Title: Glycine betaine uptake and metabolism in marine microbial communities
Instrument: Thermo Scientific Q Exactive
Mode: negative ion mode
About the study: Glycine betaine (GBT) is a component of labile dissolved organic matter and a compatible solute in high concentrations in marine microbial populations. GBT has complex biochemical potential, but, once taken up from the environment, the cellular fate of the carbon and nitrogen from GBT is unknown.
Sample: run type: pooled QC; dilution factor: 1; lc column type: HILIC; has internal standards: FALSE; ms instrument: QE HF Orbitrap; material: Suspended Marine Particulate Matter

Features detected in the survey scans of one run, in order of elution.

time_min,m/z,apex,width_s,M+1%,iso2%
10.47,82.040,4.6e5,10,-,-
10.47,130.040,4.4e5,7,-,-
10.47,157.051,4.2e5,6,-,-
10.47,123.055,3.7e5,9,-,-
10.47,171.067,3.7e5,5,-,-
10.47,133.051,3.6e5,8,-,-
10.47,105.045,3.0e5,8,-,-
10.47,111.055,3.0e5,4,-,-
10.47,118.040,2.7e5,13,-,-
10.47,189.077,2.6e5,15,-,-
10.47,110.035,2.5e5,7,-,-
10.47,95.024,2.4e5,11,-,-
10.47,177.077,1.9e5,9,-,-
10.48,275.075,1.5e5,15,-,-
10.48,138.019,1.2e5,9,-,-
10.50,217.048,3.4e5,12,-,-
10.50,289.070,3.0e5,17,-,-
10.50,72.008,1.9e5,30,-,-
10.51,227.815,2.2e5,21,-,-
10.51,291.067,1.5e5,7,-,-
10.51,115.003,1.2e5,5,-,-
10.51,132.983,1.2e5,16,-,-
10.51,89.023,8.1e4,12,-,-
10.53,76.990,1.2e5,18,-,-
10.56,345.131,2.3e5,11,-,-
10.59,60.957,2.6e5,27,-,-
10.59,162.959,1.2e5,28,-,-
10.62,61.017,7.3e5,14,-,-
10.62,246.930,1.5e5,21,-,-
10.63,61.006,2.1e5,10,-,-
10.63,234.134,1.0e5,8,-,-
10.66,159.066,3.8e5,25,-,-
10.66,102.055,1.5e5,44,-,-
10.66,187.061,1.2e5,14,-,-
10.66,233.924,1.1e5,17,-,-
10.66,111.055,1.0e5,7,-,-
10.68,128.034,8.8e4,8,-,-
10.69,96.976,5.4e5,25,-,-
10.69,194.939,2.3e5,18,-,-
10.69,286.912,1.6e5,13,-,-
10.69,560.875,1.4e5,15,-,-
10.69,78.966,1.1e5,5,-,-
10.71,174.954,3.9e5,20,-,-
10.71,310.902,2.6e5,13,-,-
10.71,213.073,1.5e5,5,-,-
10.71,129.091,1.3e5,18,-,-
10.72,145.051,5.0e5,4,-,-
10.72,65.013,4.3e5,8,-,-
10.72,61.027,3.1e5,9,-,-
10.72,186.078,2.1e5,8,-,-
10.72,228.932,1.3e5,19,-,-
10.72,89.023,1.2e5,27,-,-
10.74,194.905,6.7e5,12,-,-
10.74,292.891,2.8e5,5,-,-
10.74,210.931,1.8e5,17,-,-
10.74,72.008,1.6e5,25,-,-
10.74,272.884,1.1e5,8,-,-
10.75,232.925,6.5e5,15,-,-
10.75,173.957,6.3e5,18,18,-
10.75,156.943,1.8e5,32,-,-
10.75,115.039,1.6e5,5,-,-
10.75,96.984,1.5e5,25,-,-
10.75,256.236,1.3e5,11,-,-
10.75,191.056,1.2e5,16,-,-
10.77,195.051,3.1e5,10,-,-
10.77,155.946,2.4e5,16,-,-
10.77,105.044,1.9e5,9,-,-
10.77,129.055,9.8e4,6,-,-
10.78,208.934,4.5e5,17,-,-
10.78,114.018,2.7e5,3,-,-
10.78,88.003,2.4e5,8,-,-
10.78,72.992,2.2e5,8,-,-
10.80,214.079,1.3e5,6,-,-
10.80,125.899,1.1e5,19,-,-
10.81,404.559,1.6e5,25,-,-
10.83,227.817,2.1e5,18,-,-
10.85,61.010,2.1e5,9,-,-
10.86,134.960,1.8e5,18,-,-
10.86,61.999,1.6e5,10,-,-
10.88,105.045,4.3e5,10,-,-
10.88,163.062,4.1e5,17,-,-
10.88,171.067,4.0e5,12,-,-
10.88,175.061,3.5e5,7,-,-
10.88,61.005,3.0e5,13,-,-
10.88,122.035,2.6e5,7,-,-
10.88,173.045,1.8e5,17,-,-
10.88,195.905,1.4e5,13,-,-
10.88,199.170,1.4e5,9,-,-
10.88,100.039,1.3e5,7,-,-
10.88,228.932,1.0e5,12,-,-
10.89,116.927,8.8e5,130,-,-
10.89,91.029,8.6e5,6,-,-
10.89,145.051,7.1e5,6,-,-
10.89,92.024,4.6e5,11,-,-
10.89,157.051,4.1e5,12,-,-
10.89,134.035,3.8e5,11,-,-
10.89,150.066,3.8e5,6,-,-
10.89,123.055,3.6e5,20,-,-
10.89,133.051,3.1e5,10,-,-
10.89,189.077,2.3e5,4,-,-
